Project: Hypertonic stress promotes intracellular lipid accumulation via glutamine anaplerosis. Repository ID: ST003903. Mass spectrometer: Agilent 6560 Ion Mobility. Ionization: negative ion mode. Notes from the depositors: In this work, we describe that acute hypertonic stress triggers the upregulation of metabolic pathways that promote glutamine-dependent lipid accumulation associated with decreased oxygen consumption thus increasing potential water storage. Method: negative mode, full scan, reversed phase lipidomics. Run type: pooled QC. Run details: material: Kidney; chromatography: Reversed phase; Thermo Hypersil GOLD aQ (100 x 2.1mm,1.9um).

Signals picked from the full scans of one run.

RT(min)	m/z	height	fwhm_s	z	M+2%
7.52	427.0153	9.3e3	153	-	-
7.52	263.0035	9.1e3	30	-	-
7.52	439.0128	9.1e3	93	-	-
7.52	299.1490	8.9e3	34	-	-
7.52	461.2374	8.7e3	30	-	-
7.52	331.1749	8.5e3	23	-	-
7.52	343.0083	8.1e3	28	-	-
7.52	327.2528	8.1e3	44	-	-
7.52	169.0867	8.0e3	31	-	-
7.52	491.2824	7.9e3	8	-	-
7.52	371.1693	7.9e3	25	-	-
7.52	145.0504	7.7e3	35	-	-
7.52	447.2215	7.7e3	30	-	-
7.53	165.0188	2.5e4	11	-	-
7.53	299.2586	1.6e4	10	-	-
7.53	459.2287	1.5e4	12	-	-
7.53	329.1598	1.2e4	26	-	-
7.53	339.1998	1.2e4	8	-	-
7.53	357.1883	1.1e4	20	-	-
7.53	231.0868	1.0e4	32	-	-
7.53	345.1550	1.0e4	14	-	-
7.53	479.0205	1.0e4	245	-	-
7.53	341.1846	1.0e4	7	-	-
7.53	481.4245	9.7e3	30	-	-
7.53	397.3316	9.5e3	25	-	-
7.53	297.0001	9.4e3	105	-	-
7.53	599.0267	9.2e3	167	-	-
7.53	453.3938	9.1e3	34	-	-
7.53	487.2521	8.6e3	9	-	-
7.53	509.4203	8.4e3	29	-	-
7.53	389.1805	8.4e3	22	-	-
7.53	475.2553	8.3e3	9	-	-
7.53	295.0061	8.3e3	25	-	-
7.53	666.5097	8.3e3	8	-	-
7.53	505.2632	8.2e3	28	-	-
7.53	449.2367	8.1e3	10	-	-
7.53	477.2690	8.0e3	8	-	-
7.53	835.0486	8.0e3	171	-	-
7.53	891.0529	8.0e3	166	-	-
7.53	229.1438	7.9e3	181	-	-
7.53	139.0761	7.9e3	32	-	-
7.53	429.2112	7.8e3	11	-	-
7.53	293.1766	7.7e3	29	-	-
7.53	439.3782	7.7e3	23	-	-
7.53	343.1411	7.6e3	6	-	-
7.55	489.2724	1.4e4	28	-	-
7.55	551.3790	1.3e4	9	-	-
7.55	499.0183	1.1e4	164	-	-
7.55	465.0177	1.1e4	145	-	-
7.55	325.0023	1.0e4	159	-	-
7.55	445.2429	9.9e3	27	-	-
7.55	755.0413	9.9e3	322	-	-
7.55	671.0358	9.8e3	107	-	-
7.55	415.2322	9.7e3	29	-	-
7.55	801.0456	9.4e3	217	-	-
7.55	276.9974	9.0e3	17	-	-
7.55	843.0496	9.0e3	324	-	-
7.55	315.0110	8.5e3	10	-	-
7.55	497.4203	8.2e3	11	-	-
7.55	293.0001	8.0e3	30	-	-
7.55	883.0526	7.7e3	126	-	-
7.55	943.0576	7.7e3	320	-	-
7.55	371.2062	7.6e3	11	-	-
7.57	401.0093	1.2e4	123	-	-
7.57	669.4569	1.1e4	7	-	-
7.57	321.0080	1.0e4	128	-	-
7.57	199.0032	1.0e4	29	-	-
7.57	797.0455	8.9e3	143	-	-
7.57	259.1178	8.9e3	74	-	-
7.58	423.3836	2.3e4	10	1	-
7.58	597.0267	1.0e4	217	-	-
7.58	449.0150	1.0e4	126	-	-
7.58	589.0290	9.7e3	162	-	-
7.58	403.0125	9.5e3	149	-	-
7.58	242.9926	9.1e3	8	-	-
7.58	849.0506	9.0e3	319	-	-
7.58	255.0046	8.2e3	21	-	-
7.58	893.0541	8.2e3	320	-	-
7.58	875.0526	7.7e3	323	-	-
7.58	337.0274	7.6e3	12	-	-
7.60	146.9656	1.5e4	74	-	-
7.60	413.0122	1.1e4	82	-	-
7.60	361.0096	1.0e4	139	-	-
7.60	605.0297	9.5e3	76	-	-
7.60	357.1898	9.3e3	49	-	-
7.60	267.0032	8.9e3	9	-	-
7.62	359.0076	9.4e3	8	-	-
7.62	146.9866	8.3e3	211	-	-
7.63	319.2636	1.7e4	8	-	-
7.63	319.0027	1.3e4	82	-	-
7.67	331.0045	1.1e4	96	-	-
7.67	337.0074	9.5e3	24	-	-
7.68	369.0053	1.1e4	52	-	-
7.68	297.0024	8.6e3	9	-	-
7.68	252.9906	7.6e3	24	-	-
7.70	451.0162	1.1e4	145	-	-
7.70	347.0115	8.2e3	5	-	-
7.72	533.2927	8.2e3	8	-	-
7.73	325.2744	1.1e4	10	-	-
7.75	477.0192	1.0e4	205	-	-
7.77	264.9911	1.1e4	93	-	-
7.77	648.4234	8.9e3	9	-	-
7.77	347.0064	8.3e3	12	-	-
7.77	315.0002	8.0e3	5	-	-
7.78	233.0032	8.5e3	58	-	-
7.80	242.9906	1.1e4	4	-	-
7.80	274.9986	9.3e3	30	-	-
7.80	218.9875	8.1e3	11	-	-
7.82	263.0035	9.2e3	13	-	-
7.82	219.0043	8.5e3	8	-	-
7.83	508.3396	1.8e4	10	1	-
7.83	303.0039	1.0e4	121	-	-
7.83	244.9972	9.5e3	75	-	-
7.83	295.0034	8.4e3	27	-	-
7.85	421.0124	1.1e4	158	-	-
7.85	284.9989	9.3e3	19	-	-
7.85	166.9939	8.2e3	26	-	-
7.87	245.0022	7.9e3	10	-	-
7.88	473.0149	1.1e4	125	-	-
7.88	231.0042	1.1e4	47	-	-
7.88	276.9983	8.9e3	15	-	-
7.88	271.0054	8.2e3	22	-	-
7.88	252.9904	8.2e3	18	-	-
7.90	254.9869	1.1e4	30	-	-
7.90	369.0095	1.1e4	18	-	-
7.90	274.9947	9.4e3	17	-	-
7.90	283.0049	8.3e3	8	-	-
7.92	287.0006	1.1e4	5	-	-
7.92	349.0077	9.7e3	115	-	-
7.92	321.0052	8.8e3	10	-	-
7.92	282.9974	8.4e3	13	-	-
7.93	353.0092	9.7e3	55	-	-
7.93	315.0074	9.6e3	23	-	-
7.93	343.0057	8.6e3	54	-	-
7.95	560.3715	1.1e4	9	-	-
7.95	218.9979	1.1e4	8	-	-
7.95	427.0143	1.0e4	74	-	-
7.95	337.0076	1.0e4	46	-	-
7.95	493.0210	1.0e4	184	-	-
7.95	242.9875	9.5e3	8	-	-
7.95	419.0132	9.3e3	15	-	-
7.95	305.0199	8.3e3	24	-	-
7.95	347.0099	8.1e3	19	-	-
7.95	243.0046	7.7e3	8	-	-
7.97	395.0110	1.1e4	231	-	-
7.97	304.9973	1.0e4	22	-	-
7.97	273.0081	1.0e4	21	-	-
7.97	230.9873	9.9e3	47	-	-
7.98	355.0121	1.3e4	62	-	-
7.98	301.0044	1.1e4	111	-	-
7.98	317.0021	9.1e3	10	-	-
7.98	279.0030	9.0e3	90	-	-
7.98	255.0036	8.3e3	10	-	-
8.00	333.0096	1.1e4	88	-	-
8.00	329.0058	9.6e3	144	-	-
8.00	325.0044	8.9e3	4	-	-
8.00	267.0050	8.4e3	23	-	-
8.00	262.9935	8.1e3	6	-	-
8.02	299.0027	1.0e4	86	-	-
8.03	397.0129	1.1e4	109	-	-
8.03	639.0335	1.0e4	153	-	-
8.03	441.0120	9.5e3	116	-	-
8.03	679.0351	8.9e3	101	-	-
8.03	809.0462	8.9e3	157	-	-
8.05	474.2848	1.5e4	14	1	-
8.05	648.4234	1.3e4	10	-	-
8.05	743.0404	9.8e3	320	-	-
8.05	635.0317	9.2e3	168	-	-
8.07	165.0185	1.8e4	8	-	-
8.07	185.0276	1.8e4	10	-	-
8.07	453.3941	1.3e4	20	-	-
8.07	173.0452	1.3e4	11	-	-
8.07	185.0811	9.4e3	25	-	-
8.07	265.1475	9.0e3	6	-	-
8.07	231.0868	8.6e3	16	-	-
8.07	287.1163	8.5e3	8	-	-
8.07	447.2214	8.1e3	7	-	-
8.07	787.0489	7.9e3	8	-	-
8.07	429.2104	7.6e3	6	-	-
8.08	289.0076	1.2e4	130	-	-
8.08	593.0290	9.9e3	184	-	-
8.08	617.0288	9.4e3	72	-	-
8.08	411.3471	8.9e3	36	-	-
8.08	139.0067	8.8e3	7	-	-
8.08	403.1962	8.1e3	16	-	-
8.08	523.4711	7.7e3	15	-	-
8.08	539.4661	7.6e3	27	-	-
8.10	139.0762	7.9e3	9	-	-
8.11	201.1125	8.5e3	40	-	-
8.13	389.2690	1.2e4	7	-	-
8.13	699.0376	8.9e3	189	-	-
8.13	158.9766	8.0e3	15	-	-
8.15	254.9968	8.7e3	10	-	-
8.18	317.0068	9.7e3	14	-	-
8.18	599.0228	8.3e3	12	-	-
8.21	345.0103	1.0e4	19	-	-
8.21	327.0047	9.9e3	40	-	-
8.21	266.9990	8.6e3	11	-	-
8.23	560.3714	1.8e4	9	1	-
8.23	333.0087	9.9e3	28	-	-
